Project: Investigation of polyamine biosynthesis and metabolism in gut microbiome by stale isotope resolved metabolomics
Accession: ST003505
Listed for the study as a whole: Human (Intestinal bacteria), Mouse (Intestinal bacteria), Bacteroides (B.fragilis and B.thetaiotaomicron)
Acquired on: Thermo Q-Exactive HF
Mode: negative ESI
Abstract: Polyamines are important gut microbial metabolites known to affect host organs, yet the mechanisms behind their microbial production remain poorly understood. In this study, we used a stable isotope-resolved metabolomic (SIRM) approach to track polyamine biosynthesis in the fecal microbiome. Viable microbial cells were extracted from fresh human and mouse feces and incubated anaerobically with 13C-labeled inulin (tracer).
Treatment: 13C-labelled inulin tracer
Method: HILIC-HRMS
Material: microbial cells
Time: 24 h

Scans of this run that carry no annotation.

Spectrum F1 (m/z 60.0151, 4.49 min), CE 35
DOMINANT: 60.0152 | TRACE: 50.0771, 56.8928

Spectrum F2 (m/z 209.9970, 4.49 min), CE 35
DOMINANT: 68.9935, 166.9913 | MAJOR: 166.0518 | MINOR: 53.9190, 121.0275, 166.9785

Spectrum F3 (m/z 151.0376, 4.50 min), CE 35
DOMINANT: 107.0479 | MAJOR: 105.0639, 151.0376 | MINOR: 106.0672, 132.0465 | TRACE: 74.0048, 108.0513, 121.0274, 123.0429, 133.0496

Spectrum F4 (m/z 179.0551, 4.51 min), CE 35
DOMINANT: 91.0482 | MAJOR: 60.0345, 90.0449, 134.0621, 179.0549 | MINOR: 61.0186, 117.0274, 118.0115, 136.0747, 161.0437

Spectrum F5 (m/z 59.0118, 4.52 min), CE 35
DOMINANT: 59.0119

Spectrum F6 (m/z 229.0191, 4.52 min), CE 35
DOMINANT: 61.0185, 68.9936, 141.0646, 166.9912 | MAJOR: 185.0544 | MINOR: 113.0331, 115.0853, 116.0694, 212.1018 | TRACE: 82.0277

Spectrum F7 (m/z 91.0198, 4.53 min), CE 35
DOMINANT: 74.9886 | MAJOR: 91.0198 | MINOR: 75.9601 | TRACE: 59.9653, 75.9881

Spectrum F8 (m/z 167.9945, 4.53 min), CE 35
DOMINANT: 68.9936 | TRACE: 69.9969

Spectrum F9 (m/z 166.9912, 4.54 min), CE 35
DOMINANT: 68.9936 | TRACE: 166.9912

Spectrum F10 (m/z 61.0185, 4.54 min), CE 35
DOMINANT: 60.9911 | MAJOR: 61.0185 | TRACE: 60.0152

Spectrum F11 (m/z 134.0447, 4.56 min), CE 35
DOMINANT: 134.0448 | MINOR: 107.0340 | TRACE: 92.0232

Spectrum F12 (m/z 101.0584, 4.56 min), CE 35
DOMINANT: 101.0585 | TRACE: 56.9938, 60.9911

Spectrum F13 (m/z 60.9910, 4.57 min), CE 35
DOMINANT: 60.9911, 61.0185 | TRACE: 59.9833, 60.0152

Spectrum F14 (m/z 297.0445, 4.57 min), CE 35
DOMINANT: 149.0071, 297.0446 | MAJOR: 264.9821 | MINOR: 281.0134 | TRACE: 150.0066, 150.0395, 223.0250, 265.9826, 282.0142, 282.9922

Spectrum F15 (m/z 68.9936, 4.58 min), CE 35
DOMINANT: 68.9936 | TRACE: 50.0017, 64.9835, 66.0350

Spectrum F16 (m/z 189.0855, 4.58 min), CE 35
DOMINANT: 145.0594 | MAJOR: 88.0381 | MINOR: 101.0697, 102.0537, 128.0329 | TRACE: 61.0184, 74.0225, 120.0432, 127.0490, 189.0870

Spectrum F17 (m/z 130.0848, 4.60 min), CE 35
DOMINANT: 130.0850 | TRACE: 100.0017

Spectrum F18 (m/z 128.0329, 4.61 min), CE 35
DOMINANT: 128.0329 | TRACE: 82.0275, 84.0430, 92.0359

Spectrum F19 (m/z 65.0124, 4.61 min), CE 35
DOMINANT: 65.0124 | TRACE: 63.9905, 64.0045

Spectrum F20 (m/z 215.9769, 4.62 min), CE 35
DOMINANT: 102.9658 | MINOR: 171.9871 | TRACE: 56.9784, 87.9424, 96.0069, 111.9839, 137.9996, 139.0487, 171.0749, 215.9756

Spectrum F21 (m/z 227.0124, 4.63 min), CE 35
DOMINANT: 68.9936, 166.9912 | MAJOR: 59.0119 | TRACE: 60.0150, 114.0537

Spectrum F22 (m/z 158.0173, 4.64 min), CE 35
DOMINANT: 113.0243 | TRACE: 80.9629, 88.0381, 114.0277, 115.0853

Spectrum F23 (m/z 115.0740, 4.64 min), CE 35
DOMINANT: 115.0741 | MINOR: 71.0117, 83.0116 | TRACE: 59.0116, 72.0431, 73.9809, 74.0225, 84.0149

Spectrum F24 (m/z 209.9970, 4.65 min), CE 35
DOMINANT: 68.9935, 166.9911 | MINOR: 53.9950, 62.9508, 127.9655, 143.8821, 166.0516

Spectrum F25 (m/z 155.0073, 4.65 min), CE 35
DOMINANT: 111.0176 | MINOR: 112.0210 | TRACE: 80.9630

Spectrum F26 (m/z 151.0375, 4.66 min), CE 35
DOMINANT: 107.0479 | MAJOR: 151.0376 | MINOR: 105.0638 | TRACE: 93.0322, 106.0675, 108.0512, 123.0426, 132.0462, 133.0502

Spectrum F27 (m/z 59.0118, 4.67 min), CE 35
DOMINANT: 59.0118

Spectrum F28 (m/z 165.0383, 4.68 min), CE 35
DOMINANT: 147.0427 | MAJOR: 72.0069 | MINOR: 148.0461, 149.0071 | TRACE: 91.0529, 165.0384

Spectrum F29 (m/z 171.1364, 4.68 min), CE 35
DOMINANT: 171.1365 | MINOR: 78.9568 | TRACE: 55.0441, 79.9550, 92.1046, 96.9574, 98.9715, 102.9657, 127.0737

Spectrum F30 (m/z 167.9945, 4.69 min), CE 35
DOMINANT: 68.9936 | TRACE: 69.9969

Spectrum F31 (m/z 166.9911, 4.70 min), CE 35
DOMINANT: 68.9936 | TRACE: 166.9911

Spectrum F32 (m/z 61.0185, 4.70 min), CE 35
DOMINANT: 60.9911 | MINOR: 61.0185 | TRACE: 60.0150

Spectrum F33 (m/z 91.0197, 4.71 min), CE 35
DOMINANT: 74.9886 | MAJOR: 91.0198 | MINOR: 75.9599 | TRACE: 59.9653, 75.9882

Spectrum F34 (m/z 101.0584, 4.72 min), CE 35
DOMINANT: 101.0585 | TRACE: 56.9938, 57.0325, 60.9910, 72.0069

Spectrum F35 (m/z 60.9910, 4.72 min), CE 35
DOMINANT: 60.9911 | MINOR: 61.0185 | TRACE: 59.9833, 60.0151

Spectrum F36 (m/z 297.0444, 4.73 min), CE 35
DOMINANT: 149.0071, 297.0445 | MAJOR: 264.9821, 281.0133 | TRACE: 128.0330, 150.0073, 150.0397, 265.9818, 282.0135, 282.9928

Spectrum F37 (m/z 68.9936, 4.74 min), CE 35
DOMINANT: 68.9936 | TRACE: 68.0122, 69.0150

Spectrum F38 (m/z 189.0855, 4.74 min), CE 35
DOMINANT: 145.0593 | MAJOR: 88.0381, 101.0697 | MINOR: 102.0537, 127.0490, 128.0329 | TRACE: 60.0345, 74.0224, 120.0429, 189.0856

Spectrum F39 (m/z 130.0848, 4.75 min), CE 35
DOMINANT: 130.0849 | TRACE: 56.0560, 72.0068, 100.0016, 107.0934, 114.0880

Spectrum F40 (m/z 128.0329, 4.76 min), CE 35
DOMINANT: 128.0329 | TRACE: 82.0277, 114.0601

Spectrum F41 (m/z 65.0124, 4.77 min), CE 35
DOMINANT: 65.0124 | TRACE: 63.9905, 64.0046

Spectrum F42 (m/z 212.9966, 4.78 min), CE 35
DOMINANT: 68.9936, 166.9912 | MAJOR: 64.9681 | MINOR: 63.9602, 136.0415, 140.9986, 148.1108 | TRACE: 92.0484, 146.0954, 156.0104

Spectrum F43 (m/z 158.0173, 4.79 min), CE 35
DOMINANT: 113.0243 | TRACE: 114.0277

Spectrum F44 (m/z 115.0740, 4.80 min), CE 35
DOMINANT: 115.0740 | MINOR: 71.0116, 83.0115 | TRACE: 71.0478, 72.0431, 74.0226, 98.0223

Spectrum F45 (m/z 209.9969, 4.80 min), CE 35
DOMINANT: 68.9935, 167.1163 | MAJOR: 166.0518, 166.9917 | MINOR: 70.9928

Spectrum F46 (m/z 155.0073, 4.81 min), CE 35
DOMINANT: 111.0176 | TRACE: 112.0210

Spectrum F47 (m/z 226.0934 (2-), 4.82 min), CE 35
DOMINANT: 128.0329, 213.1222 | MAJOR: 82.0275, 88.0381, 116.0693, 226.0930 | MINOR: 59.0117, 68.9935, 71.0116, 166.9911

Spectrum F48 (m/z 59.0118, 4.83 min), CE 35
DOMINANT: 59.0118 | TRACE: 57.9736

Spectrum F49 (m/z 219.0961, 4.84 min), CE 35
DOMINANT: 131.0437 | MAJOR: 74.0225 | MINOR: 87.0541, 175.0697 | TRACE: 118.0486, 132.0483, 157.0595, 157.0746, 219.0959

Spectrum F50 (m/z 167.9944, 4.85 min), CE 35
DOMINANT: 68.9936 | TRACE: 69.9969

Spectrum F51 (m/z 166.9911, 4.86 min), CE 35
DOMINANT: 68.9936 | TRACE: 166.9911

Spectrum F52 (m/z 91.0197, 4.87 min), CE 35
DOMINANT: 74.9886 | MINOR: 91.0198 | TRACE: 59.9652, 75.9598, 75.9881

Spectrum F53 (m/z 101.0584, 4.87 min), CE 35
DOMINANT: 101.0585 | TRACE: 52.9618, 56.9937, 57.0323, 60.9910, 64.8846

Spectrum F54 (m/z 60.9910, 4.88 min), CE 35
DOMINANT: 60.9911

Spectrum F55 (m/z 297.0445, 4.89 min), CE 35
DOMINANT: 149.0071, 297.0446 | MAJOR: 264.9821, 281.0136 | MINOR: 282.9921 | TRACE: 92.9991, 150.0065, 223.0256, 265.9818, 282.0135

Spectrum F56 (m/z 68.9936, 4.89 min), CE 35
DOMINANT: 68.9936 | TRACE: 50.0018

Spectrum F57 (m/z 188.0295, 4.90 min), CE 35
DOMINANT: 110.9829 | MAJOR: 78.9568, 145.0594, 188.0296 | MINOR: 88.0381, 101.0697, 128.0328 | TRACE: 102.0537, 127.0489, 156.0034

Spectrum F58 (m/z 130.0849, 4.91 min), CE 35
DOMINANT: 130.0849 | TRACE: 100.0016

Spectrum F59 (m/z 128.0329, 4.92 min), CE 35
DOMINANT: 128.0329 | TRACE: 53.0816, 82.0275, 84.0432, 103.0611

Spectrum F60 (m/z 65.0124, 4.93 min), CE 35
DOMINANT: 65.0124 | TRACE: 63.9903, 64.0046

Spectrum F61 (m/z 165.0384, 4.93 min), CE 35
DOMINANT: 149.0071 | MAJOR: 147.0427 | MINOR: 72.0069, 148.0460, 150.0065, 165.0387 | TRACE: 74.9885, 79.9550, 92.9990, 121.0270

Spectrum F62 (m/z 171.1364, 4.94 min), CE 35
DOMINANT: 171.1365 | MINOR: 78.9568 | TRACE: 79.9549, 82.0275, 96.9577, 96.9671, 127.0485, 127.0740, 128.0328, 152.9655

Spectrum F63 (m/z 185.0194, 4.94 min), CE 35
DOMINANT: 110.9829 | MAJOR: 78.9568, 141.0645, 185.0195 | TRACE: 82.0276, 85.0384, 96.0432, 113.0696, 114.0535, 152.9931

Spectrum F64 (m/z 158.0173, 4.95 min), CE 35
DOMINANT: 113.0243 | TRACE: 114.0277

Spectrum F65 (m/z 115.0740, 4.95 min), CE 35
DOMINANT: 115.0740 | MINOR: 71.0117, 83.0116 | TRACE: 59.0117, 74.0227, 84.0153

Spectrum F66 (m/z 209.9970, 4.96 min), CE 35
DOMINANT: 68.9936 | MAJOR: 166.0520, 166.9914, 167.1168 | MINOR: 78.9567, 114.0534, 118.0300, 121.0270 | TRACE: 86.0242, 122.0218

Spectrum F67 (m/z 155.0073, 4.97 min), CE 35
DOMINANT: 111.0176 | MINOR: 112.0210 | TRACE: 80.9630

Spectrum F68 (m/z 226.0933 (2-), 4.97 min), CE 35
DOMINANT: 128.0329, 213.1220 | MAJOR: 82.0275, 116.0694, 226.0936 | MINOR: 71.0117, 88.0382, 127.0489, 169.1320, 204.0990

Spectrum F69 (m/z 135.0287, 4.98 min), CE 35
DOMINANT: 135.0288 | MAJOR: 92.0231 | TRACE: 65.0124, 87.0429, 91.0484, 93.0263, 133.0137

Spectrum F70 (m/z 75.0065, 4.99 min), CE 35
DOMINANT: 75.0065 | TRACE: 57.9911, 58.9593, 59.9652, 72.9909

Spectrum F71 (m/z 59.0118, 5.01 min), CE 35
DOMINANT: 59.0118 | TRACE: 57.9737

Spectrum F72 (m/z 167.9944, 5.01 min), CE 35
DOMINANT: 68.9936 | TRACE: 69.9969

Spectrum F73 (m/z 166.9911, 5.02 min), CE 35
DOMINANT: 68.9936 | TRACE: 166.9913

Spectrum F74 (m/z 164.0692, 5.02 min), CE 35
DOMINANT: 149.0071 | MAJOR: 147.0427 | MINOR: 72.0069, 164.0691 | TRACE: 74.9886, 77.0042, 91.0198, 92.9990, 121.0273, 148.0459

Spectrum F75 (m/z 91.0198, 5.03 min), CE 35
DOMINANT: 74.9886 | MAJOR: 91.0198 | TRACE: 59.0118, 59.9652, 75.9600, 75.9880

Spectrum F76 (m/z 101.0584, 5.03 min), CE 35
DOMINANT: 101.0584 | TRACE: 56.9938, 57.0326, 58.0277, 60.9909, 74.0226

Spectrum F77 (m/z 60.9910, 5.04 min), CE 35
DOMINANT: 60.9911 | TRACE: 59.9832, 61.0185

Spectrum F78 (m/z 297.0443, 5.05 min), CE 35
DOMINANT: 149.0070, 297.0444 | MAJOR: 264.9819, 281.0132 | TRACE: 130.0850, 150.0060, 223.0264, 265.9821, 282.0137, 282.9920

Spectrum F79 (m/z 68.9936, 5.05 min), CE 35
DOMINANT: 68.9936 | TRACE: 50.0017

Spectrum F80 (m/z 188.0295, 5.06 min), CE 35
DOMINANT: 110.9829 | MAJOR: 78.9568, 188.0296 | TRACE: 102.0538, 128.0330, 145.0591, 156.0035

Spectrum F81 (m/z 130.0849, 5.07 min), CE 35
DOMINANT: 130.0849 | TRACE: 84.0795

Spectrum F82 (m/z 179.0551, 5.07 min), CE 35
DOMINANT: 91.0481 | MAJOR: 60.0345, 90.0448, 179.0547 | MINOR: 61.0185, 117.0273, 118.0114, 134.0620, 135.0652, 161.0439

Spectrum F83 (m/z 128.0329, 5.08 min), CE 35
DOMINANT: 128.0329 | TRACE: 71.0113, 82.0275, 85.0269

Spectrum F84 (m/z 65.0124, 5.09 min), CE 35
DOMINANT: 65.0124 | TRACE: 64.0046

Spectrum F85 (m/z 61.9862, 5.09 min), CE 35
DOMINANT: 61.9863 | TRACE: 52.0502

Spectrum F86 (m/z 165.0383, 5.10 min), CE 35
DOMINANT: 149.0071 | MINOR: 147.0427, 150.0069, 165.0383 | TRACE: 72.0069, 74.9883, 79.9551, 91.0199, 92.9990, 121.0271

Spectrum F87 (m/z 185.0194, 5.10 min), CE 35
DOMINANT: 110.9829 | MAJOR: 78.9568, 185.0195 | MINOR: 141.0645 | TRACE: 82.0275, 152.9935

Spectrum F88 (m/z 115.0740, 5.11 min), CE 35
DOMINANT: 115.0741 | MINOR: 71.0116, 83.0116 | TRACE: 59.0117, 71.0478, 72.0433, 73.9808, 89.9268, 98.0224

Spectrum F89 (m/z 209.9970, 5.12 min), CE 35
DOMINANT: 68.9937 | MAJOR: 166.0520, 166.9914 | MINOR: 77.0932, 114.0536, 121.0271

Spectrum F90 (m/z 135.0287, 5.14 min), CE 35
DOMINANT: 135.0288 | MAJOR: 92.0231 | TRACE: 93.0262

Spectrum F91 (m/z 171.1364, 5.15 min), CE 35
DOMINANT: 171.1365 | MINOR: 78.9568 | TRACE: 82.0274, 96.9578, 96.9671, 114.0535, 127.0489, 127.0742, 128.0325, 130.0849

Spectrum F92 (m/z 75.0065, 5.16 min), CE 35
DOMINANT: 75.0066 | TRACE: 59.9653, 71.9890, 72.9909

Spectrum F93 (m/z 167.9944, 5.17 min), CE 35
DOMINANT: 68.9936 | TRACE: 69.9969

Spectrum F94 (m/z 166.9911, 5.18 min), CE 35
DOMINANT: 68.9936 | TRACE: 166.9911

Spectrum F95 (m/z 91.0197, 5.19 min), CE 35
DOMINANT: 74.9886 | MAJOR: 91.0198 | TRACE: 59.0118, 59.9652, 75.9599, 75.9880

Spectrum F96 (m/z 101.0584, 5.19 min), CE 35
DOMINANT: 101.0585 | TRACE: 56.9938, 58.0277, 59.0121, 60.9910

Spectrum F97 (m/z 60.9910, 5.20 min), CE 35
DOMINANT: 60.9911

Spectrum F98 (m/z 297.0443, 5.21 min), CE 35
DOMINANT: 149.0070, 297.0443 | MAJOR: 264.9821 | MINOR: 130.0848, 281.0132 | TRACE: 150.0068, 223.0257, 265.9828, 282.0136, 282.9930

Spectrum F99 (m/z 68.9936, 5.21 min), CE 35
DOMINANT: 68.9936 | TRACE: 50.0015

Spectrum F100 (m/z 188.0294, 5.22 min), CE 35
DOMINANT: 110.9829 | MAJOR: 78.9568, 188.0296 | MINOR: 102.0537, 145.0591 | TRACE: 58.0279, 59.0119, 103.0490, 128.0329, 156.0031

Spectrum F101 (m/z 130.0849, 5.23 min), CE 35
DOMINANT: 130.0849 | TRACE: 84.0795, 113.0586

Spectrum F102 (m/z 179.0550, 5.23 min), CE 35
DOMINANT: 91.0481 | MAJOR: 60.0345, 90.0448, 179.0546 | MINOR: 61.0185, 89.0221, 117.0274, 118.0112, 134.0620, 161.0436

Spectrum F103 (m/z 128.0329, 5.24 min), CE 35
DOMINANT: 128.0329 | TRACE: 82.0275, 83.0117, 85.0274, 107.9647, 126.0110

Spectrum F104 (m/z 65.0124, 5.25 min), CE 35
DOMINANT: 65.0124 | TRACE: 64.0045

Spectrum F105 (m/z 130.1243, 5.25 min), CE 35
DOMINANT: 130.0849

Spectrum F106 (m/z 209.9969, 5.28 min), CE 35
DOMINANT: 68.9935 | MAJOR: 166.9913 | MINOR: 60.0245, 66.0045, 84.0612, 166.0515

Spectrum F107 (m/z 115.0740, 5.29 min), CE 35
DOMINANT: 115.0741 | MINOR: 71.0117, 83.0116, 98.0225 | TRACE: 59.0118, 70.0276, 72.0432, 112.9435

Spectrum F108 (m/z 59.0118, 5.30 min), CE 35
DOMINANT: 59.0119 | TRACE: 57.9736

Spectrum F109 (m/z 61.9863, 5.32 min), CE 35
DOMINANT: 60.9911, 61.9863

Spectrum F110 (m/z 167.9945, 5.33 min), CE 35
DOMINANT: 68.9936 | TRACE: 69.9969

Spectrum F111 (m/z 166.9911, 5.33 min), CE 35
DOMINANT: 68.9936 | TRACE: 166.9912

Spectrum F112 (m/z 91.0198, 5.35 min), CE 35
DOMINANT: 74.9886 | MAJOR: 91.0198 | TRACE: 59.9653, 75.9600, 75.9881

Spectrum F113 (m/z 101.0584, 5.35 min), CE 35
DOMINANT: 101.0585 | TRACE: 56.9938, 60.9909

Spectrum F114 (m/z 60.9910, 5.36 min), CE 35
DOMINANT: 60.9911

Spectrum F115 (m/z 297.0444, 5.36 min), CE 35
DOMINANT: 297.0446 | MAJOR: 149.0071, 264.9821 | MINOR: 281.0135 | TRACE: 130.0851, 150.0068, 223.0250, 265.9824, 282.0136, 282.9923

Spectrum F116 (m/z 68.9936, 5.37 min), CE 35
DOMINANT: 68.9936 | TRACE: 50.0018, 59.0091

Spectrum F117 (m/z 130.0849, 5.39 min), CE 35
DOMINANT: 130.0849

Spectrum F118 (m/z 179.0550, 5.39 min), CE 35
DOMINANT: 90.0448, 91.0481 | MAJOR: 60.0345, 179.0544 | MINOR: 61.0185, 89.0221, 117.0273, 118.0113, 134.0619, 161.0436
